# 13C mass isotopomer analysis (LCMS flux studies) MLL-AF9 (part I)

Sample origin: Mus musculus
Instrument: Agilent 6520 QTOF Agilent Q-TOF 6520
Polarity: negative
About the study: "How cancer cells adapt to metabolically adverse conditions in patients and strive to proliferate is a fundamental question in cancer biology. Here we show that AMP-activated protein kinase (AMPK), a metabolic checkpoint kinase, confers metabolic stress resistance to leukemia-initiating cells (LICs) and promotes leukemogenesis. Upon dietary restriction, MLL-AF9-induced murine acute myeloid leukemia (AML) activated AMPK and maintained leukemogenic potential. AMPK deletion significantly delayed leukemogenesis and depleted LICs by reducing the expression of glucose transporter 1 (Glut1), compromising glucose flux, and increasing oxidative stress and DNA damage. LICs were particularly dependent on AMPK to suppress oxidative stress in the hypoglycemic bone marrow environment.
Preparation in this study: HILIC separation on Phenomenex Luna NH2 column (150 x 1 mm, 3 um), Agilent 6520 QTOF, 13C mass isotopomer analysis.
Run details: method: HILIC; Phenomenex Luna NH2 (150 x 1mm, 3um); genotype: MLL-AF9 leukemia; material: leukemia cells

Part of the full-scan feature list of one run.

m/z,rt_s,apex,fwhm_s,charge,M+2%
204.983,313,1.5e3,26,-,-
713.191,313,1.2e3,10,-,-
841.552,314,2.9e3,60,-,-
266.053,314,1.5e3,23,-,-
517.152,314,1.3e3,10,-,-
390.823,315,1.3e3,33,-,-
811.485,316,1.3e3,34,-,-
768.548,316,1.2e3,35,1,-
214.065,318,1.6e3,28,-,-
170.075,318,1.5e3,26,-,-
621.480,318,1.3e3,41,-,-
645.460,318,1.2e3,27,-,-
795.504,319,3.5e3,48,-,-
864.580,319,2.7e3,46,-,-
424.790,319,1.3e3,74,-,-
810.517,319,1.2e3,10,-,-
116.066,321,1.7e3,16,-,-
193.059,321,1.2e3,13,-,-
136.032,322,4.3e3,29,-,-
847.645,322,2.4e3,50,-,-
620.479,322,2.4e3,39,-,-
686.475,322,2.2e3,84,-,-
796.519,322,1.9e3,42,-,-
557.308,322,1.9e3,45,1,-
799.525,322,1.6e3,21,-,-
622.478,322,1.2e3,42,1,-
870.558,323,4.2e3,42,-,-
728.551,323,1.6e3,101,-,-
548.464,324,1.9e3,20,1,-
743.544,324,1.4e3,15,-,-
256.236,324,1.4e3,39,-,-
619.441,324,1.2e3,69,-,-
217.030,325,3.1e3,63,-,-
848.642,325,1.9e3,39,-,-
209.067,325,1.7e3,23,-,-
777.549,326,2.2e3,110,-,-
547.466,326,1.8e3,38,-,-
845.548,326,1.6e3,25,-,-
369.236,326,1.6e3,34,-,-
871.550,327,2.2e3,99,-,-
